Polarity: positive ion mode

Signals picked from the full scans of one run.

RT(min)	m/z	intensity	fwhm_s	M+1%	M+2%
3.35	705.564	8.7e3	3	-	-
3.35	746.516	7.8e3	2	77	-
3.35	746.358	7.0e3	2	151	-
3.36	940.071	1.7e4	5	-	-
3.36	940.185	1.2e4	6	-	-
3.36	940.298	8.5e3	6	-	-
3.36	940.414	5.8e3	2	-	-
3.36	846.570	5.6e3	4	-	-
3.37	521.299	1.1e4	3	97	-
3.37	550.308	6.2e3	3	106	-
3.37	942.402	5.4e3	2	58	-
3.38	491.793	9.3e3	2	52	-
3.38	489.314	1.9e4	2	47	-
3.38	540.302	1.0e4	2	55	-
3.38	480.802	6.8e3	2	-	-
3.39	830.359	1.5e4	3	-	-
3.39	922.731	9.7e3	4	-	-
3.39	692.048	6.2e3	3	79	-
3.39	922.954	6.1e3	3	-	-
3.40	754.960	1.5e4	2	-	-
3.40	755.149	1.3e4	3	-	-
3.40	922.615	1.2e4	3	-	-
3.41	830.459	1.6e4	3	-	-
3.41	830.559	1.2e4	3	-	-
3.41	922.506	1.2e4	4	-	-
3.41	513.805	1.1e4	2	54	-
3.41	991.376	7.2e3	1	-	-
3.41	933.058	7.0e3	5	-	-
3.41	991.064	5.7e3	2	-	-
3.42	511.327	2.2e4	2	51	-
3.42	502.814	5.7e3	2	57	-
3.43	203.063	1.5e4	3	12	-
3.43	236.999	5.6e3	16	-	-
3.44	524.829	5.8e3	2	49	-
3.45	533.341	2.4e4	2	55	-
3.45	535.816	1.2e4	2	56	-
3.45	156.040	9.0e3	203	-	-
3.45	272.933	8.5e3	80	-	-
3.46	615.903	7.2e3	3	-	-
3.46	615.701	6.6e3	2	-	-
3.47	555.353	2.8e4	2	51	-
3.47	557.830	1.4e4	2	53	-
3.47	123.040	1.4e4	129	-	-
3.47	546.840	6.3e3	2	-	-
3.47	835.000	6.1e3	3	-	-
3.47	703.580	5.3e3	8	-	-
3.48	229.139	7.6e3	3	-	-
3.48	255.942	1.3e4	22	-	-
3.48	304.247	9.4e3	2	18	-
3.50	577.367	3.0e4	2	52	-
3.50	579.844	1.3e4	2	51	-
3.50	568.853	5.4e3	2	55	-
3.50	331.209	1.2e4	4	16	-
3.52	298.044	4.9e4	1	-	-
3.52	198.940	2.0e4	1	-	-
3.52	316.054	1.9e4	2	-	-
3.52	188.919	1.4e4	1	-	-
3.52	231.907	1.0e4	16	-	-
3.52	255.945	1.5e4	9	-	-
3.52	81.520	1.3e4	91	-	-
3.53	675.542	7.6e4	3	3	-
3.53	675.376	5.7e4	3	107	-
3.53	690.047	5.0e4	3	-	-
3.53	675.877	4.1e4	3	-	-
3.53	810.449	3.4e4	3	7	-
3.53	827.854	3.2e4	3	-	-
3.53	810.648	2.8e4	3	-	-
3.53	828.054	2.7e4	5	-	-
3.53	599.379	2.7e4	2	-	-
3.53	810.247	2.6e4	3	19	-
3.53	827.652	2.6e4	3	21	-
3.53	675.209	2.5e4	3	41	-
3.53	828.254	1.9e4	3	-	-
3.53	810.847	1.8e4	3	-	-
3.53	689.714	1.5e4	3	50	-
3.53	601.855	1.2e4	2	59	-
3.53	827.452	1.2e4	3	-	-
3.53	828.455	1.2e4	5	-	-
3.53	810.045	1.1e4	3	-	-
3.53	787.833	9.4e3	3	-	-
3.53	696.372	8.6e3	3	-	-
3.53	787.627	8.4e3	3	23	-
3.53	835.446	7.8e3	5	-	-
3.53	788.029	7.1e3	3	-	-
3.53	681.698	6.7e3	3	115	-
3.53	835.242	6.0e3	3	-	-
3.53	818.039	5.8e3	3	-	-
3.53	689.882	3.9e4	3	106	-
3.53	690.381	2.8e4	3	-	-
3.53	811.048	1.1e4	3	-	-
3.53	681.866	7.4e3	3	-	-
3.53	696.542	6.1e3	3	-	-
3.53	835.644	6.1e3	4	-	-
3.54	676.206	9.3e3	3	-	-
3.54	696.533	6.4e3	5	-	-
3.54	171.148	4.1e4	2	-	-
3.55	621.393	2.5e4	2	60	-
3.55	623.870	1.0e4	2	63	-
3.57	643.405	2.3e4	2	60	-
3.57	645.885	9.9e3	2	62	-
3.57	429.272	5.6e3	2	70	-
3.60	665.419	2.2e4	2	60	-
3.60	667.895	1.0e4	2	60	-
3.60	449.623	7.9e3	2	69	-
3.60	733.826	7.4e3	2	74	-
3.60	451.274	7.4e3	2	57	-
3.60	489.555	7.3e3	2	71	-
3.60	443.949	6.4e3	2	62	-
3.60	695.884	6.7e4	2	77	-
3.60	476.908	3.5e4	2	70	-
3.60	706.875	2.9e4	2	74	-
3.60	714.854	2.7e4	2	71	-
3.60	613.340	1.9e4	2	65	-
3.60	725.846	8.6e3	2	85	-
3.60	471.580	6.0e3	2	93	-
3.60	717.860	5.4e3	2	-	-
3.61	236.168	6.3e3	5	-	-
3.62	687.432	2.0e4	2	65	-
3.62	149.058	1.5e4	3	-	-
3.62	464.299	1.1e4	2	66	-
3.62	689.909	9.6e3	2	55	-
3.62	118.064	8.9e3	70	-	-
3.62	458.624	6.9e3	2	73	-
3.62	430.329	9.8e3	2	25	-
3.62	465.948	8.7e3	2	65	-
3.62	199.129	5.8e3	1	-	-
3.63	703.572	6.7e3	23	-	-
3.63	312.152	5.1e3	2	-	-
3.64	478.976	1.5e4	2	68	-
3.64	480.626	1.2e4	2	60	-
3.64	197.172	1.1e4	209	-	-
3.64	711.921	7.9e3	3	70	-
3.64	473.301	7.8e3	2	74	-
3.64	709.445	1.9e4	2	70	-
3.64	456.186	7.2e3	2	44	-
3.65	198.185	3.6e4	181	-	-
3.65	142.976	3.4e4	121	-	-
3.65	234.203	5.2e3	3	-	-
3.66	493.650	1.8e4	2	70	-
3.66	731.458	1.6e4	3	-	-
3.66	495.300	1.3e4	3	75	-
3.66	487.976	8.2e3	2	-	-
3.66	733.934	7.0e3	2	68	-
3.66	231.907	6.4e3	7	-	-
3.67	239.966	8.5e3	48	-	-
3.67	799.096	7.1e3	3	83	-
3.67	798.943	6.3e3	2	102	-
3.67	208.943	5.5e3	46	-	-
3.68	508.327	2.3e4	2	70	-
3.68	753.470	1.5e4	2	73	-
3.68	509.979	1.5e4	2	73	-
3.68	272.933	8.9e3	29	-	-
3.68	502.650	8.2e3	2	74	-
3.68	755.948	5.9e3	2	82	-
3.69	524.649	1.4e4	3	92	-
3.69	817.932	6.4e3	2	96	-
3.69	523.000	2.4e4	2	79	-
3.69	775.483	1.4e4	2	72	-
3.69	517.324	8.1e3	2	80	-
3.69	526.307	5.7e3	1	-	-
3.70	777.957	5.9e3	2	70	-
3.71	532.002	8.3e3	2	64	-
3.72	537.678	2.5e4	2	81	-
3.72	539.663	1.4e4	2	-	-
3.72	539.997	6.2e3	2	-	-
3.72	799.975	6.0e3	2	60	-
3.72	540.979	5.5e3	1	-	-
3.72	410.150	1.5e4	2	20	-
3.72	797.493	1.1e4	2	83	-
3.73	552.353	3.1e4	2	68	-
3.73	554.005	2.0e4	2	87	-
3.73	819.510	1.1e4	2	75	-
3.73	546.680	6.8e3	2	83	-
3.73	555.656	6.6e3	2	-	-
3.73	632.955	5.9e3	2	-	-
3.73	218.151	5.1e3	10	-	-
3.74	112.977	1.5e4	119	-	-
3.74	337.226	7.1e3	2	-	-
3.75	567.029	3.1e4	2	77	-
3.75	568.678	1.8e4	2	78	-
3.75	841.524	1.0e4	2	84	-
3.75	139.986	7.4e3	124	-	-
3.75	561.352	6.2e3	2	96	-
3.75	130.965	2.2e4	125	-	-
3.76	326.084	2.3e4	2	19	31
3.76	581.702	3.0e4	2	85	-
3.76	583.353	1.8e4	2	85	-
3.76	863.536	9.6e3	2	85	-
3.76	576.027	6.0e3	2	89	-
3.77	914.296	6.9e3	2	-	-
3.77	124.086	6.5e3	53	-	-
3.78	596.377	2.5e4	2	89	-
3.78	598.030	1.6e4	3	95	-
3.78	761.914	1.1e4	2	-	-
3.78	914.095	8.1e3	2	-	-
3.78	761.754	7.3e3	3	105	-
3.78	913.892	6.5e3	2	-	-
3.78	762.250	6.2e3	2	-	-
3.78	231.907	5.9e3	1	-	-
3.78	914.496	5.7e3	2	-	-
